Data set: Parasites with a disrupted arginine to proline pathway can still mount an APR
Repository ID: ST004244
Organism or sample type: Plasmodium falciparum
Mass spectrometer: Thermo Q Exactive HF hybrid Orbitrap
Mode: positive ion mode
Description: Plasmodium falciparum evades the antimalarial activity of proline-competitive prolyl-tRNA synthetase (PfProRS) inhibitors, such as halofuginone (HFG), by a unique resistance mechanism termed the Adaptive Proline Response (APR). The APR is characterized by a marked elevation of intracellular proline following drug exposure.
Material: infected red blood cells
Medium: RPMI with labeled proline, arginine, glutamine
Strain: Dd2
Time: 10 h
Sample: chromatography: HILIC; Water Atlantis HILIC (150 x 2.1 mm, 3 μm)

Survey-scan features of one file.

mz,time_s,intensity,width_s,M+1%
194.154,643,5.2e5,14,-
130.142,643,5.0e5,1,-
118.065,643,7.5e5,2,-
163.133,644,7.3e5,1,-
216.085,644,1.6e6,5,-
141.000,644,9.2e5,1,-
146.161,645,9.1e5,6,-
160.181,645,8.7e5,4,-
172.133,645,8.2e5,3,-
74.096,645,1.6e6,2,-
118.086,645,1.3e6,1,-
187.225,645,1.4e6,2,-
167.013,645,9.6e5,3,-
102.128,645,4.3e5,3,-
197.173,646,5.7e5,4,-
100.075,646,3.7e6,2,-
163.133,646,8.0e5,4,-
147.162,647,1.2e6,1,-
171.149,647,4.5e5,65,-
144.982,648,5.0e5,5,-
102.128,648,4.4e5,3,-
147.162,648,1.1e6,3,-
172.133,648,9.1e5,4,-
130.159,648,8.0e5,4,-
160.181,648,7.2e5,2,-
118.086,648,1.4e6,4,-
118.065,648,8.4e5,4,-
167.013,649,8.8e5,4,-
163.133,649,8.0e5,2,-
197.173,649,5.1e5,2,-
160.181,650,6.3e5,21,-
158.027,650,2.8e6,4,-
72.081,650,9.4e5,8,-
112.112,650,1.2e6,1,-
118.086,651,1.4e6,2,-
163.133,651,6.7e5,1,-
84.960,651,6.7e5,3,-
167.013,651,6.4e5,1,-
187.225,651,1.4e6,1,-
130.159,651,7.5e5,2,-
163.133,652,8.1e5,3,-
100.075,652,3.7e6,1,-
141.000,652,1.0e6,3,-
158.027,652,3.0e6,2,-
118.065,652,7.9e5,2,-
100.075,653,3.8e6,1,-
125.986,653,1.8e6,1,-
118.086,653,1.2e6,1,-
124.087,653,6.7e5,4,-
216.085,653,1.8e6,8,-
147.162,654,8.8e5,1,-
125.986,654,1.9e6,2,-
130.159,654,7.6e5,2,-
194.154,654,4.3e5,10,-
118.086,654,1.4e6,1,-
102.128,654,4.4e5,6,-
74.096,654,1.6e6,2,-
163.133,655,8.2e5,3,-
125.986,655,2.0e6,4,-
84.960,656,6.4e5,3,-
158.027,657,2.7e6,2,-
141.000,657,8.7e5,1,-
100.076,657,3.6e6,2,-
172.133,657,7.7e5,4,-
158.027,658,2.3e6,2,-
74.096,658,1.5e6,1,-
124.087,658,6.0e5,3,-
112.112,658,1.4e6,6,-
147.162,658,9.2e5,4,-
130.159,658,7.8e5,8,-
118.086,658,1.3e6,4,-
118.065,658,7.3e5,4,-
167.013,658,7.1e5,1,-
84.960,658,6.6e5,3,-
146.161,658,6.0e5,3,-
144.982,658,4.2e5,3,-
163.133,659,7.8e5,4,-
74.096,659,1.6e6,4,-
246.181,659,7.2e5,5,13
197.173,659,5.9e5,5,9
167.013,659,7.5e5,3,-
141.000,659,9.7e5,3,-
84.960,659,6.8e5,3,-
158.027,660,2.7e6,2,-
187.225,660,1.2e6,1,-
100.075,661,3.3e6,1,-
125.986,661,1.8e6,3,-
118.086,661,1.3e6,2,-
147.162,661,8.5e5,1,-
172.133,661,7.0e5,1,-
147.162,662,9.7e5,2,-
167.013,662,8.6e5,3,-
163.133,662,8.4e5,2,-
124.087,662,5.4e5,1,-
118.086,662,1.3e6,2,-
172.133,662,8.3e5,3,-
197.173,663,5.1e5,2,10
167.013,664,7.6e5,2,-
144.982,664,4.5e5,2,-
84.960,664,6.3e5,2,-
158.027,664,2.9e6,5,-
141.000,664,1.0e6,2,-
163.133,665,7.5e5,2,-
197.173,665,5.3e5,2,-
100.075,665,3.5e6,1,-
125.986,666,1.8e6,4,-
163.133,666,7.7e5,2,-
118.086,666,1.3e6,2,-
158.027,666,2.5e6,1,-
158.027,667,2.7e6,2,-
141.000,668,1.0e6,4,-
144.982,668,4.5e5,5,-
242.641,668,3.3e6,7,27
118.086,668,1.3e6,1,-
172.133,668,8.1e5,5,-
163.133,668,7.7e5,2,-
194.154,668,4.6e5,12,-
124.087,669,6.0e5,7,-
118.086,670,1.3e6,2,-
112.112,670,1.2e6,2,-
144.982,670,4.8e5,49,5
147.162,671,7.7e5,3,-
112.112,671,1.2e6,2,-
118.065,671,8.7e5,4,-
163.133,671,8.6e5,22,-
172.133,671,8.5e5,2,-
102.128,671,4.1e5,1,-
118.086,671,1.4e6,2,-
72.081,671,7.8e5,8,-
160.181,671,4.9e5,18,-
130.159,672,7.4e5,2,-
118.086,673,1.3e6,2,-
158.027,673,2.7e6,7,-
74.096,673,1.3e6,2,-
112.112,673,1.2e6,7,-
141.000,673,9.8e5,2,-
84.960,673,6.7e5,20,-
129.139,673,3.6e6,7,-
124.087,674,5.5e5,2,-
184.068,674,7.5e5,2,-
216.085,674,1.5e6,1,-
216.085,675,1.7e6,2,-
141.000,675,9.5e5,4,-
74.096,675,1.2e6,2,-
158.027,676,2.8e6,2,-
197.173,676,6.8e5,28,-
329.230,676,1.6e6,8,-
167.013,676,7.8e5,8,-
389.120,676,2.9e6,10,-
125.986,676,1.9e6,9,-
72.081,677,7.1e5,5,-
129.102,677,1.0e6,2,10
194.154,677,4.9e5,32,-
104.107,678,7.8e5,9,6
572.186,678,5.4e5,8,-
74.096,678,1.4e6,1,-
186.077,678,1.7e6,8,6
118.065,678,8.9e5,5,-
184.079,678,6.4e5,7,-
141.000,679,1.1e6,2,-
216.085,679,2.0e6,7,-
74.096,679,1.2e6,1,-
118.065,679,8.6e5,5,-
72.081,679,6.2e5,1,8
222.029,679,5.0e5,12,-
100.075,680,3.8e6,9,-
550.205,680,7.8e5,6,-
125.000,680,4.8e5,14,-
112.112,680,9.6e5,2,-
74.096,681,1.2e6,4,-
118.086,681,1.2e6,2,-
112.112,681,9.1e5,3,-
129.102,681,6.9e5,2,-
184.068,682,1.1e6,4,-
74.096,682,1.4e6,5,-
184.069,682,1.1e6,8,-
158.027,683,3.3e6,4,-
141.000,683,1.1e6,5,-
129.139,684,3.0e6,4,-
118.065,685,8.3e5,5,-
130.086,685,5.7e5,6,-
125.986,685,1.7e6,7,-
84.081,686,4.2e5,9,-
130.159,686,7.9e5,14,-
129.139,686,3.6e6,5,-
118.086,686,1.4e6,9,-
112.112,686,1.0e6,2,-
172.133,686,9.1e5,8,-
74.096,687,1.3e6,3,-
184.069,687,9.0e5,6,-
72.081,687,7.0e5,2,5
141.000,688,9.6e5,1,-
112.112,688,8.5e5,1,-
158.027,688,2.8e6,5,-
216.085,688,1.9e6,17,-
72.081,689,6.8e5,8,-
112.112,689,9.4e5,4,11
190.163,689,8.2e5,2,-
158.027,690,2.5e6,3,-
112.112,690,9.8e5,2,-
